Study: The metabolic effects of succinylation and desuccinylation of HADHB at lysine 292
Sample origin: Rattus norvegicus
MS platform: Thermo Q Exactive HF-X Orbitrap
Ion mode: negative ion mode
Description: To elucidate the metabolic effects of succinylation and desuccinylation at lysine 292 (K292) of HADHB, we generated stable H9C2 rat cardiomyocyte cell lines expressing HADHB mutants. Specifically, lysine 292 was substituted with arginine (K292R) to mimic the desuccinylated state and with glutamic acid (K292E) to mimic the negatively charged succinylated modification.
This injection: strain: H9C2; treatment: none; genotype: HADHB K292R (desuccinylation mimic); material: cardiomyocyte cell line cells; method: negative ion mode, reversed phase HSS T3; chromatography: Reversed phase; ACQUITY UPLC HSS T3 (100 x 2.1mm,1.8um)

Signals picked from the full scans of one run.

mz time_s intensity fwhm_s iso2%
156.9899 41 1.4e7 4 -
236.9307 42 3.5e7 2 -
274.8873 42 2.2e7 2 -
280.9779 42 9.7e6 4 -
116.9714 43 1.6e8 4 -
118.9682 43 5.7e7 4 -
234.8683 43 3.6e7 4 -
292.8278 43 2.1e7 13 -
314.8919 43 1.2e7 3 -
316.8897 43 1.1e7 3 -
472.7395 43 7.6e6 2 -
294.8901 43 6.5e6 3 -
292.8440 44 4.2e7 4 -
290.8477 44 3.6e7 4 -
234.8867 44 2.4e7 4 -
352.7808 44 2.4e7 7 -
232.8892 44 2.3e7 4 -
350.8046 44 2.1e7 4 -
350.7839 44 1.8e7 4 -
294.8232 44 1.8e7 4 -
174.9300 44 1.3e7 4 -
354.7781 44 1.1e7 7 -
176.9274 44 9.9e6 5 -
486.6640 44 6.3e6 13 -
372.8506 44 6.3e6 3 -
296.8215 44 6.1e6 4 -
92.9269 44 1.0e9 7 -
94.9241 44 6.6e8 7 -
268.8014 44 1.3e8 6 -
152.8828 44 1.2e8 7 -
150.8854 44 1.2e8 7 -
96.9209 44 1.1e8 7 -
270.7972 44 9.2e7 5 -
266.8042 44 8.1e7 6 -
210.8413 44 7.9e7 6 -
208.8442 44 6.0e7 6 -
328.7556 44 3.8e7 6 -
212.8388 44 3.7e7 6 -
294.8418 44 2.1e7 4 -
284.7754 44 2.0e7 5 -
330.7531 44 1.9e7 5 -
108.9009 44 1.8e7 7 -
348.8065 44 1.6e7 4 -
110.8977 44 1.3e7 7 -
282.7765 44 1.2e7 5 -
352.8023 44 1.0e7 3 -
342.7328 44 9.0e6 5 -
214.8361 44 8.6e6 6 -
236.8838 44 7.9e6 5 -
226.8153 44 7.5e6 6 -
564.5818 44 7.4e6 5 -
408.7618 44 7.3e6 4 -
484.6691 44 6.4e6 8 -
464.7218 44 5.7e6 3 -
398.7277 44 5.7e6 13 -
154.8797 45 3.9e7 7 -
324.7612 45 2.5e7 5 -
286.7721 45 1.4e7 5 -
344.7301 45 7.4e6 5 -
576.5637 45 6.8e6 4 -
326.7585 46 4.9e7 5 -
272.7947 46 2.9e7 5 -
295.0485 46 2.8e7 4 38
388.7575 46 2.7e7 6 -
384.7162 46 2.2e7 6 -
386.7147 46 2.1e7 6 -
560.5928 46 2.0e7 5 -
386.7610 46 1.6e7 6 -
562.5861 46 1.6e7 6 -
504.6282 46 1.4e7 6 -
558.5944 46 1.2e7 6 -
274.8387 46 1.1e7 13 -
578.5617 46 6.5e6 4 -
460.6461 46 6.3e6 4 -
544.6263 46 6.2e6 13 -
224.8189 46 5.7e6 6 -
215.0323 46 8.3e7 5 34
146.0448 46 6.3e7 4 -
132.9454 46 3.5e7 3 -
212.8856 46 3.3e7 14 -
272.8418 46 3.2e7 13 -
270.8450 46 3.2e7 13 -
330.7999 46 3.1e7 7 -
214.8834 46 2.3e7 14 -
328.8035 46 2.3e7 13 -
444.6733 46 2.2e7 6 -
390.7567 46 1.9e7 6 -
442.6750 46 1.9e7 5 -
502.6327 46 1.6e7 7 -
418.1100 46 1.5e7 3 -
446.6705 46 1.4e7 6 -
332.7982 46 1.4e7 7 -
134.9423 46 1.3e7 4 -
468.6967 46 1.3e7 12 -
500.6364 46 1.2e7 7 -
388.7129 46 1.2e7 5 -
382.7187 46 1.0e7 5 -
204.0037 46 9.9e6 6 -
504.6768 46 9.1e6 6 -
506.6724 46 8.4e6 13 -
139.9835 46 7.8e6 3 -
446.7169 46 7.6e6 12 -
440.6809 46 6.3e6 5 -
392.8000 46 6.0e6 11 -
485.6654 46 5.8e6 13 -
392.7550 46 5.5e6 6 -
195.0443 47 1.7e8 2 -
128.0345 47 1.0e8 4 -
306.0773 47 6.4e7 3 -
133.0129 47 2.1e7 2 -
191.0184 47 1.9e7 2 -
410.7397 47 1.3e7 14 -
328.0590 47 1.2e7 3 -
528.6534 47 8.9e6 13 -
412.7358 47 8.7e6 13 -
386.0152 47 7.2e6 3 -
162.8382 47 6.9e6 3 -
199.0363 47 6.7e6 3 -
586.6135 47 5.9e6 10 -
87.0078 48 1.3e7 6 -
185.9928 48 8.5e6 4 -
526.6560 48 8.1e6 13 -
94.9893 49 1.0e7 17 -
116.9711 49 9.0e7 7 36
292.8440 49 1.9e7 7 -
234.8867 49 1.3e7 7 -
116.0704 49 8.1e6 5 -
256.9343 49 6.7e6 4 -
130.0862 49 6.6e6 5 -
137.1301 49 5.6e6 5 -
141.0155 50 4.1e7 6 -
290.8474 50 1.5e7 7 -
178.9722 50 1.4e7 7 -
119.0337 50 1.2e7 10 -
314.8915 50 7.0e6 5 -
316.8897 50 5.8e6 5 -
96.9589 50 5.7e6 7 -
146.9819 51 1.8e7 5 -
148.9788 51 6.5e6 6 -
89.0234 52 1.9e8 7 1
215.0323 57 1.1e8 4 30
237.0914 57 9.5e7 4 4
124.0061 57 7.3e7 4 5
160.8413 57 4.8e7 4 -
295.0486 57 2.2e7 4 40
145.0608 57 2.1e7 4 -
402.9940 57 2.0e7 4 -
181.9653 57 1.3e7 5 -
426.0212 57 1.3e7 3 -
240.9772 57 1.2e7 3 -
505.9883 57 1.1e7 3 -
88.0393 57 1.1e7 5 -
168.0420 57 7.5e6 5 -
104.0341 57 6.6e6 4 -
117.0179 57 6.0e6 6 -
146.0449 58 1.3e8 4 -
162.8382 58 4.3e7 4 -
132.0294 58 3.4e7 4 -
118.0500 58 2.3e7 5 -
164.8350 58 1.4e7 4 -
335.0682 58 1.0e7 3 -
418.1101 58 8.6e6 7 35
357.0494 58 7.9e6 4 -
102.0551 58 7.8e6 4 -
277.0333 58 6.4e6 4 -
139.9837 58 6.3e6 6 -
390.8018 58 6.1e6 22 -
280.0348 58 5.7e6 3 -
78.9580 58 1.9e8 4 -
195.0511 58 1.7e7 4 -
243.9662 58 1.0e7 4 -
334.8415 58 9.9e6 10 -
266.0041 58 9.1e6 4 -
135.0479 58 8.0e6 4 -
154.9273 59 1.4e8 10 -
156.9245 59 4.7e7 10 -
336.8864 59 3.2e7 11 -
274.8877 59 3.0e7 10 -
332.8442 59 1.4e7 10 -
132.9454 60 1.6e8 11 -
216.9276 60 8.9e7 11 -
134.9423 60 5.7e7 10 -
198.9174 60 1.4e7 11 -
394.8445 60 1.3e7 10 -
456.8439 60 1.2e7 6 -
276.8838 60 1.0e7 10 -
252.9040 60 7.8e6 10 -
135.0293 60 7.4e6 7 -
197.8077 65 2.2e7 12 -
195.8100 65 1.7e7 12 -
199.8043 65 1.0e7 13 -
133.0129 66 3.7e7 5 -
78.9580 67 2.7e8 8 -
314.9042 67 2.9e7 11 -
434.8652 67 1.4e7 4 -
554.8235 67 6.5e6 3 -
576.8029 67 5.8e6 6 -
96.9686 67 1.8e9 13 1
194.9452 67 1.6e8 4 -
176.9349 67 4.5e7 4 -
